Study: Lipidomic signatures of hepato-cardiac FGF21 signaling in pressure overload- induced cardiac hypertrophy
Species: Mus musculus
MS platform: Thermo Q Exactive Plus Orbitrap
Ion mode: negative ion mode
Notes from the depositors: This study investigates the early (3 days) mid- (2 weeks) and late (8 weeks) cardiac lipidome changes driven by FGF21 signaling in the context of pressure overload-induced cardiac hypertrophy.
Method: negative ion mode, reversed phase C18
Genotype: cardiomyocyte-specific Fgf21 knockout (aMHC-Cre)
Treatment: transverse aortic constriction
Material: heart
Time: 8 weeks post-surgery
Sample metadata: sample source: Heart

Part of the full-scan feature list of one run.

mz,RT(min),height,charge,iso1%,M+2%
701.6060,13.72,1.2e5,1,49,-
332.8560,13.72,1.1e5,-,-,-
192.8554,13.72,9.7e4,-,-,-
197.9056,13.72,6.8e4,-,-,-
230.9881,13.72,6.2e4,-,-,-
252.9905,13.72,6.1e4,-,-,-
859.6639,13.73,2.9e5,-,-,-
190.8583,13.73,1.8e5,-,-,-
219.8748,13.73,1.5e5,-,-,-
956.6510,13.73,1.3e5,-,-,-
218.8774,13.73,1.3e5,-,-,-
640.5894,13.73,1.1e5,-,-,-
197.8513,13.73,1.1e5,-,-,-
577.0320,13.73,8.0e4,-,-,-
254.0057,13.73,6.4e4,-,-,-
199.8502,13.74,2.8e5,-,-,-
782.6081,13.74,1.2e5,1,57,-
200.8504,13.74,6.2e4,-,-,-
202.8564,13.74,5.9e4,-,-,-
874.6999,13.75,1.9e5,1,57,-
832.6245,13.75,1.5e5,1,70,-
216.8532,13.75,7.6e4,-,-,-
332.9984,13.75,6.5e4,-,-,-
847.6920,13.78,2.9e5,1,49,-
806.6082,13.78,2.3e5,1,54,-
1018.7426,13.78,1.2e5,1,52,-
900.6714,13.78,1.1e5,1,55,-
571.0410,13.78,6.4e4,-,-,-
177.8879,13.78,6.0e4,-,-,-
242.9058,13.79,3.0e5,-,-,-
249.8919,13.79,1.1e5,-,-,-
962.6875,13.79,8.6e4,-,-,-
212.9102,13.79,7.9e4,-,-,-
247.8988,13.79,7.2e4,-,-,-
545.0257,13.79,6.5e4,-,-,-
234.9833,13.79,6.4e4,-,-,-
195.8100,13.79,6.1e4,-,-,-
651.0285,13.79,6.0e4,-,-,-
301.0118,13.81,7.6e4,-,-,-
495.0289,13.81,6.1e4,-,-,-
253.0104,13.81,6.0e4,-,-,-
515.0520,13.81,5.8e4,-,-,-
885.7081,13.82,1.7e5,1,44,-
758.6079,13.82,1.7e5,1,64,-
747.6115,13.83,7.1e4,-,-,-
973.6695,13.85,3.7e5,1,70,22
799.6735,13.85,2.1e5,1,60,-
1008.6225,13.85,2.1e5,1,63,-
860.5914,13.85,2.1e5,-,-,-
1008.7442,13.85,1.8e5,1,62,-
843.5933,13.85,1.8e5,-,-,-
927.6797,13.85,1.6e5,1,64,-
862.6546,13.85,1.4e5,1,62,-
1007.6231,13.85,1.0e5,-,-,-
840.6228,13.85,7.9e4,-,-,-
1139.8783,13.85,7.6e4,-,-,-
695.5044,13.85,7.2e4,-,-,-
615.0464,13.85,6.6e4,-,-,-
627.5517,13.85,6.1e4,-,-,-
808.6238,13.87,2.5e5,1,47,-
799.6613,13.87,2.1e5,-,-,-
743.6362,13.87,6.6e4,-,-,-
1125.8626,13.87,6.4e4,-,-,-
1100.7705,13.88,1.3e5,1,91,-
1034.7597,13.88,9.0e4,-,-,-
230.9869,13.88,5.9e4,-,-,-
647.0531,13.88,5.8e4,-,-,-
749.5883,13.89,3.5e5,1,48,-
782.6076,13.89,1.8e5,1,49,-
182.9865,13.89,6.9e4,-,-,-
254.0057,13.89,5.7e4,-,-,-
874.6344,13.90,2.2e5,1,53,-
889.6747,13.90,1.1e5,-,-,-
245.0041,13.90,9.2e4,-,-,-
559.0411,13.90,8.0e4,-,-,-
224.9981,13.90,6.1e4,-,-,-
1000.7388,13.92,2.9e5,1,61,-
641.0448,13.92,6.0e4,-,-,-
212.9973,13.93,8.4e4,-,-,-
279.0064,13.93,7.0e4,-,-,-
537.0180,13.93,5.9e4,-,-,-
206.9417,13.95,3.2e5,-,-,-
1026.7549,13.95,2.3e5,1,75,26
888.6714,13.95,1.6e5,-,-,-
938.6870,13.95,7.7e4,-,-,-
180.8894,13.95,7.1e4,-,-,-
413.0260,13.95,6.6e4,-,-,-
485.0245,13.95,6.6e4,-,-,-
271.0012,13.95,6.2e4,-,-,-
230.9882,13.95,6.2e4,-,-,-
152.8854,13.95,5.9e4,-,-,-
176.8584,13.96,1.8e5,-,-,-
698.6313,13.96,1.3e5,-,-,-
230.9312,13.96,1.2e5,-,-,-
238.9321,13.96,8.1e4,-,-,-
232.9295,13.96,7.3e4,-,-,-
389.0062,13.96,6.8e4,-,-,-
531.0266,13.96,6.5e4,-,-,-
575.0530,13.96,6.4e4,-,-,-
326.1841,13.96,6.3e4,-,-,-
451.0026,13.96,6.3e4,-,-,-
539.0348,13.96,6.1e4,-,-,-
505.0121,13.96,5.7e4,-,-,-
1007.7331,13.98,2.3e5,-,-,-
210.8479,13.98,1.9e5,-,-,-
214.9931,13.98,1.0e5,-,-,-
161.8883,13.98,9.5e4,-,-,-
447.0276,13.98,8.4e4,-,-,-
319.0025,13.98,7.9e4,-,-,-
571.0412,13.98,7.5e4,-,-,-
597.0188,13.98,7.4e4,-,-,-
176.9970,13.98,7.2e4,-,-,-
513.0191,13.98,6.6e4,-,-,-
367.0203,13.98,6.2e4,-,-,-
284.9970,13.98,6.2e4,-,-,-
481.0130,13.98,6.2e4,-,-,-
581.0439,13.98,5.8e4,-,-,-
1076.7702,13.99,2.0e5,1,74,-
826.6342,13.99,1.1e5,-,-,-
209.0035,13.99,7.8e4,-,-,-
207.0043,13.99,7.6e4,-,-,-
659.0358,13.99,6.4e4,-,-,-
509.0244,13.99,6.1e4,-,-,-
873.6795,14.01,3.7e5,1,60,-
1011.8727,14.01,1.4e5,-,-,-
180.9883,14.01,1.0e5,-,-,-
198.8636,14.01,9.6e4,-,-,-
593.0436,14.01,8.2e4,-,-,-
623.0343,14.01,6.9e4,-,-,-
784.6231,14.01,6.9e4,-,-,-
517.0309,14.01,6.2e4,-,-,-
800.6187,14.02,2.3e5,1,39,-
210.8478,14.02,1.9e5,-,-,-
970.6668,14.02,1.5e5,-,-,-
397.0310,14.02,7.3e4,-,-,-
850.6342,14.04,3.2e5,1,45,-
203.9402,14.04,3.0e5,-,-,-
914.6874,14.04,2.5e5,1,54,23
176.8583,14.04,1.5e5,-,-,-
303.0074,14.06,6.4e4,-,-,-
862.7121,14.07,1.5e5,1,33,-
682.5913,14.07,1.4e5,-,-,-
807.6014,14.07,1.3e5,-,-,-
1057.7500,14.08,1.4e5,1,54,-
397.2276,14.08,5.8e4,-,-,-
176.8582,14.09,1.5e5,-,-,-
199.8502,14.10,2.9e5,-,-,-
559.0214,14.10,7.1e4,-,-,-
1084.7750,14.10,6.6e4,-,-,-
356.9995,14.12,8.3e4,-,-,-
206.9720,14.13,1.0e5,-,-,-
221.0241,14.13,6.0e4,-,-,-
984.7440,14.14,2.1e5,1,65,-
826.6346,14.14,1.8e5,1,49,-
890.6985,14.14,7.9e4,-,-,-
284.9972,14.16,6.1e4,-,-,-
244.8229,14.17,3.8e5,-,-,-
694.6370,14.17,2.8e5,-,-,-
711.6273,14.17,1.1e5,-,-,-
413.0259,14.17,6.3e4,-,-,-
668.6210,14.19,2.4e5,-,-,-
685.6110,14.19,1.4e5,-,-,-
335.8568,14.19,1.3e5,-,-,-
611.0347,14.19,7.3e4,-,-,-
210.8479,14.20,1.7e5,-,-,-
234.9292,14.20,1.2e5,-,-,-
619.0219,14.20,5.9e4,-,-,-
336.8563,14.21,2.8e5,1,15,39
245.8243,14.21,2.1e5,-,-,-
1011.8724,14.21,1.8e5,1,82,36
1125.8497,14.21,1.2e5,-,-,-
1028.8635,14.21,1.0e5,1,89,-
381.2325,14.21,5.7e4,-,-,-
334.8556,14.23,2.1e5,-,-,-
235.9306,14.23,8.8e4,-,-,-
381.0203,14.23,5.8e4,-,-,-
706.6367,14.24,1.5e5,1,38,-
712.6472,14.25,2.0e5,1,47,-
784.6237,14.25,1.1e5,1,75,-
729.6367,14.25,1.0e5,-,-,-
274.9960,14.25,6.9e4,-,-,-
206.9879,14.25,5.9e4,-,-,-
639.0294,14.25,5.8e4,-,-,-
200.9392,14.27,3.2e5,-,-,-
758.6077,14.27,9.3e4,-,-,-
216.8479,14.27,6.3e4,-,-,-
794.5983,14.28,3.7e5,1,53,-
670.5921,14.28,3.0e5,-,-,-
1036.7747,14.28,1.4e5,1,84,-
209.0035,14.28,7.4e4,-,-,-
467.0338,14.28,6.7e4,-,-,-
218.8774,14.31,1.5e5,-,-,-
1310.1225,14.31,1.2e5,1,71,-
172.8291,14.31,1.1e5,-,-,-
874.6919,14.31,8.3e4,-,-,-
308.9982,14.31,7.9e4,-,-,-
653.0450,14.31,7.2e4,-,-,-
633.0376,14.31,6.6e4,-,-,-
591.0477,14.31,6.6e4,-,-,-
268.9857,14.31,6.2e4,-,-,-
397.2273,14.31,6.2e4,-,-,-
435.0276,14.31,6.0e4,-,-,-
199.8502,14.32,3.4e5,-,-,-
197.8513,14.32,3.2e5,-,-,-
219.8748,14.32,3.0e5,-,-,-
170.8321,14.32,2.6e5,-,-,-
192.8554,14.32,2.4e5,-,-,-
195.8543,14.32,2.3e5,-,-,-
637.5895,14.32,2.1e5,1,32,-
173.8813,14.32,1.8e5,-,-,-
168.8351,14.32,1.5e5,-,-,-
153.8673,14.32,1.3e5,-,-,-
581.5269,14.32,1.2e5,-,-,-
405.0172,14.32,1.2e5,-,-,-
373.0109,14.32,1.1e5,-,-,-
155.8644,14.32,1.1e5,-,-,-
165.8362,14.32,1.0e5,-,-,-
264.9908,14.32,1.0e5,-,-,-
383.0156,14.32,9.9e4,-,-,-
197.9056,14.32,9.0e4,-,-,-
401.0060,14.32,8.8e4,-,-,-
200.8504,14.32,8.0e4,-,-,-
163.8391,14.32,7.8e4,-,-,-
224.8707,14.32,7.2e4,-,-,-
152.9102,14.32,6.6e4,-,-,-
335.0140,14.32,6.5e4,-,-,-
235.8437,14.32,6.4e4,-,-,-
451.0028,14.32,6.1e4,-,-,-
224.9980,14.32,6.0e4,-,-,-
746.6147,14.34,1.2e5,-,-,-
219.8323,14.34,9.8e4,-,-,-
247.8988,14.34,8.9e4,-,-,-
671.4673,14.34,7.6e4,-,-,-
483.0088,14.34,7.3e4,-,-,-
230.9876,14.34,6.6e4,-,-,-
332.9985,14.34,6.4e4,-,-,-
222.8737,14.34,6.1e4,-,-,-
483.0457,14.34,6.0e4,-,-,-
499.0408,14.34,6.0e4,-,-,-
385.0314,14.34,5.9e4,-,-,-
1054.7862,14.35,2.9e5,1,71,30
1035.7652,14.35,9.3e4,-,-,-
565.0124,14.35,6.0e4,-,-,-
485.0247,14.36,6.6e4,-,-,-
258.9009,14.37,1.4e5,-,-,-
240.8251,14.38,3.2e5,-,-,-
163.8865,14.38,1.9e5,-,-,-
236.9300,14.38,1.8e5,-,-,-
293.1797,14.38,1.4e5,-,-,-
249.8919,14.38,1.3e5,-,-,-
501.0364,14.38,8.5e4,-,-,-
421.0119,14.38,7.7e4,-,-,-
417.0174,14.38,7.3e4,-,-,-
301.0121,14.38,5.9e4,-,-,-
242.8234,14.39,2.2e5,-,-,-
330.8576,14.39,1.7e5,-,-,-
399.0106,14.39,8.5e4,-,-,-
245.0040,14.39,6.5e4,-,-,-
391.0026,14.39,6.4e4,-,-,-
248.9956,14.39,6.2e4,-,-,-
723.4983,14.41,8.8e4,-,-,-
210.8479,14.42,2.0e5,-,-,-
194.9878,14.42,7.1e4,-,-,-
304.8661,14.42,6.5e4,-,-,-
746.6146,14.43,1.0e5,-,-,-
890.6871,14.43,9.7e4,1,56,-
172.8886,14.43,8.6e4,-,-,-
888.7277,14.43,7.6e4,-,-,-
196.9835,14.43,5.9e4,-,-,-
312.1676,14.44,5.8e4,-,-,-
210.8478,14.46,1.9e5,-,-,-
176.8865,14.46,1.0e5,-,-,-
887.7236,14.46,8.3e4,-,-,-
243.8241,14.47,3.7e5,-,-,-
779.5994,14.47,2.6e5,1,56,-
1004.7708,14.47,1.5e5,1,55,-
682.6363,14.47,1.3e5,-,-,-
916.7029,14.47,9.5e4,1,62,-
247.8237,14.47,5.8e4,-,-,-
192.8895,14.49,2.5e5,-,-,-
175.8877,14.49,1.2e5,-,-,-
248.8257,14.50,2.3e5,-,-,-
178.8873,14.50,1.5e5,-,-,-
208.8484,14.50,1.0e5,-,-,-
1030.7867,14.50,7.8e4,-,-,-
199.8042,14.51,9.4e4,-,-,-
177.8879,14.51,6.5e4,-,-,-
828.6499,14.53,2.5e5,1,49,-
218.8772,14.53,1.4e5,-,-,-
230.9878,14.53,7.2e4,-,-,-
174.8870,14.53,6.4e4,-,-,-
684.6074,14.54,3.8e5,1,41,-
233.9303,14.54,1.3e5,-,-,-
159.9776,14.54,7.0e4,-,-,-
1012.7751,14.56,3.1e5,1,50,29
268.9857,14.56,7.5e4,-,-,-
1038.7906,14.57,1.1e5,1,56,-
497.0247,14.57,9.7e4,-,-,-
591.0282,14.57,7.1e4,-,-,-
633.0376,14.57,5.9e4,-,-,-
218.8766,14.58,1.4e5,-,-,-
163.8885,14.58,7.1e4,-,-,-
413.0058,14.58,7.0e4,-,-,-
844.5966,14.58,6.8e4,-,-,-
421.0122,14.58,6.2e4,-,-,-
301.0119,14.59,6.5e4,-,-,-
302.8654,14.59,6.3e4,-,-,-
1493.9506,14.60,1.9e5,1,103,-
230.9877,14.61,6.5e4,-,-,-
567.0284,14.61,6.0e4,-,-,-
245.0041,14.62,8.3e4,-,-,-
453.0183,14.62,5.8e4,-,-,-
771.9816,14.63,9.3e4,-,-,-
385.0313,14.63,6.1e4,-,-,-
771.4799,14.67,1.1e5,-,-,-
353.0047,14.67,6.1e4,-,-,-
609.5581,14.70,2.1e5,1,35,-
192.8554,14.71,3.5e5,-,-,-
1056.8021,14.71,3.2e5,1,68,-
170.8321,14.71,3.0e5,-,-,-
197.8513,14.71,2.7e5,-,-,-
195.8543,14.71,2.4e5,-,-,-
219.8747,14.71,2.4e5,-,-,-
203.8774,14.71,2.2e5,-,-,-
209.8799,14.71,2.1e5,-,-,-
165.8362,14.71,1.7e5,-,-,-
195.8100,14.71,1.4e5,-,-,-
177.9075,14.71,8.2e4,-,-,-
155.8644,14.71,8.0e4,-,-,-
237.8674,14.71,7.5e4,-,-,-
204.8782,14.74,3.8e5,-,-,-
180.8551,14.74,3.8e5,-,-,-
179.8560,14.74,3.8e5,-,-,-
211.8493,14.74,3.7e5,-,-,-
208.8484,14.74,3.1e5,-,-,-
201.8791,14.74,3.0e5,-,-,-
214.8458,14.74,2.9e5,-,-,-
161.9124,14.74,2.7e5,-,-,-
150.8883,14.74,2.5e5,-,-,-
199.8503,14.74,2.3e5,-,-,-
206.8784,14.74,2.2e5,-,-,-
197.8071,14.74,2.1e5,-,-,-
163.8391,14.74,2.0e5,-,-,-
168.8351,14.74,2.0e5,-,-,-
333.8567,14.74,1.9e5,-,-,-
184.8577,14.74,1.9e5,-,-,-
178.8554,14.74,1.9e5,-,-,-
181.8562,14.74,1.9e5,-,-,-
212.8451,14.74,1.9e5,-,-,-
211.8463,14.74,1.9e5,-,-,-
243.9529,14.74,1.8e5,-,-,-
173.8813,14.74,1.7e5,-,-,-
213.8464,14.74,1.5e5,-,-,-
218.8751,14.74,1.5e5,-,-,-
172.8291,14.74,1.5e5,-,-,-
249.8919,14.74,1.4e5,-,-,-
216.8479,14.74,1.4e5,-,-,-
239.8683,14.74,1.3e5,-,-,-
153.8674,14.74,1.2e5,-,-,-
189.8605,14.74,1.2e5,-,-,-
410.1623,14.74,1.1e5,-,-,-
152.8854,14.74,1.0e5,-,-,-
234.8196,14.74,9.9e4,-,-,-
210.8455,14.74,9.8e4,-,-,-
233.8694,14.74,9.3e4,-,-,-
236.8686,14.74,7.9e4,-,-,-
581.5271,14.76,1.7e5,-,-,-
1419.9354,14.76,9.5e4,1,73,-
423.0082,14.78,8.2e4,-,-,-
449.0237,14.78,6.1e4,-,-,-
284.9972,14.78,5.9e4,-,-,-
1469.9500,14.79,2.2e5,1,77,-
158.8918,14.79,2.1e5,-,-,-
435.0278,14.79,6.0e4,-,-,-
708.6520,14.80,3.8e5,1,40,-
335.0141,14.80,7.3e4,-,-,-
567.0286,14.80,6.6e4,-,-,-
545.0431,14.80,5.8e4,-,-,-
397.2274,14.82,7.1e4,-,-,-
587.0358,14.82,6.3e4,-,-,-
545.0257,14.83,8.6e4,-,-,-
285.0007,14.83,5.9e4,-,-,-
746.6158,14.84,2.3e5,1,25,-
230.9878,14.85,7.7e4,-,-,-
1032.8019,14.85,6.5e4,1,70,-
397.0311,14.85,6.3e4,-,-,-
210.8478,14.86,1.6e5,-,-,-
513.0191,14.86,7.3e4,-,-,-
621.0384,14.87,7.6e4,-,-,-
509.0442,14.87,7.3e4,-,-,-
707.0543,14.87,6.2e4,-,-,-
571.0413,14.87,6.0e4,-,-,-
475.0223,14.87,5.8e4,-,-,-
627.0293,14.89,7.4e4,-,-,-
169.0071,14.89,6.4e4,-,-,-
158.8919,14.90,2.6e5,-,-,-
327.1916,14.90,6.5e4,-,-,-
214.8508,14.91,1.8e5,-,-,-
637.0332,14.91,6.2e4,-,-,-
244.8971,14.91,5.9e4,-,-,-
